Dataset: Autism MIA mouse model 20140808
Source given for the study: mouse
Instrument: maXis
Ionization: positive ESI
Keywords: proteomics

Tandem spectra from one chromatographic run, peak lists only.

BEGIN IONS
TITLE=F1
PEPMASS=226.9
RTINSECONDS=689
107.7 26
119.1 27
157.0 54
162.9 28
173.9 40
175.0 82
181.0 30
182.0 26
182.9 30
185.0 100
186.0 44
190.5 33
201.0 31
203.0 37
205.0 29
208.0 26
216.1 30
224.2 29
END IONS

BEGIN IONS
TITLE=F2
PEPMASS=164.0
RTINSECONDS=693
89.0 15
98.0 15
98.5 18
99.8 13
100.7 21
107.0 22
109.0 14
116.0 17
121.1 13
125.0 50
134.0 100
134.5 14
135.0 14
143.0 42
143.5 15
144.0 17
146.0 15
152.9 15
END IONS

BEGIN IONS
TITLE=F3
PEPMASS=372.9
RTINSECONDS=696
189.7 12
197.0 12
225.8 11
273.1 11
300.9 12
314.9 11
318.9 20
320.0 11
336.9 25
336.9 11
337.4 11
341.4 11
343.9 10
352.9 14
354.9 100
355.9 18
356.9 16
372.9 12
END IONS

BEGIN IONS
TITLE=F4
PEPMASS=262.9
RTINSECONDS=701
135.0 40
146.0 32
174.0 33
198.9 76
199.0 32
202.1 29
206.9 27
215.9 37
216.9 40
226.9 100
235.0 83
244.9 70
245.9 45
248.0 43
248.5 29
253.9 28
257.9 29
262.9 43
END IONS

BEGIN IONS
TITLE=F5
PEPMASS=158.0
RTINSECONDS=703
49.3 13
97.0 12
107.0 23
107.0 28
114.7 11
116.0 35
117.0 28
118.0 11
125.0 32
125.0 21
126.0 12
128.0 11
134.0 100
137.0 12
143.0 26
143.5 13
144.0 25
145.5 13
END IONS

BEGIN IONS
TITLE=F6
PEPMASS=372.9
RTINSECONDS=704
174.1 22
200.9 18
217.3 21
219.3 20
230.9 20
238.9 18
253.0 25
301.9 18
307.4 18
311.4 19
318.9 20
325.9 19
336.9 57
344.4 18
346.9 24
354.9 100
354.9 19
372.9 41
END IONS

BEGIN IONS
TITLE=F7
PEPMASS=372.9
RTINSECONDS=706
218.9 17
269.9 13
299.9 19
315.8 15
316.9 15
320.9 14
330.4 13
335.9 14
336.9 19
339.4 16
339.9 15
342.9 14
353.0 15
353.2 14
354.9 100
356.9 17
359.4 15
372.9 30
END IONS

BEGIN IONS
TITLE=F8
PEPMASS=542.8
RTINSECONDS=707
52.2 59
288.9 52
329.9 47
382.9 59
392.8 55
410.8 58
412.8 76
428.8 51
446.9 72
447.9 47
455.8 47
463.8 54
464.9 100
465.9 63
491.8 49
511.5 47
526.8 54
527.3 48
END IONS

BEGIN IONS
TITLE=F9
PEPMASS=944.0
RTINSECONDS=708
56.4 14
354.9 12
670.7 15
765.7 13
793.7 8
830.7 16
841.6 21
847.6 14
871.6 15
873.6 16
878.1 8
878.7 14
904.3 14
922.4 7
941.0 8
941.5 22
944.0 100
944.1 13
END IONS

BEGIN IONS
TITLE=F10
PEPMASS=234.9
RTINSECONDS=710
71.5 11
86.8 14
87.7 12
123.0 12
127.8 11
134.0 10
173.0 12
182.9 10
195.9 14
198.9 39
203.9 11
206.9 18
208.9 10
216.9 17
218.7 13
218.9 12
231.9 12
234.9 100
END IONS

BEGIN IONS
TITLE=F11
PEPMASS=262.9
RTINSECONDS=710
65.9 36
100.5 33
135.0 34
164.0 36
165.0 70
198.9 75
207.0 31
212.5 30
223.9 33
226.9 82
230.9 32
231.9 29
235.0 69
239.9 35
244.9 100
247.0 31
261.0 33
262.9 35
END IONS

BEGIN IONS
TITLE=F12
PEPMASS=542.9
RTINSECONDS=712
351.0 37
356.8 38
376.8 32
379.0 34
392.8 36
398.8 37
410.8 100
424.4 40
436.5 34
446.9 34
446.9 34
466.8 36
475.8 38
483.6 42
489.3 33
498.5 92
507.5 41
519.8 45
END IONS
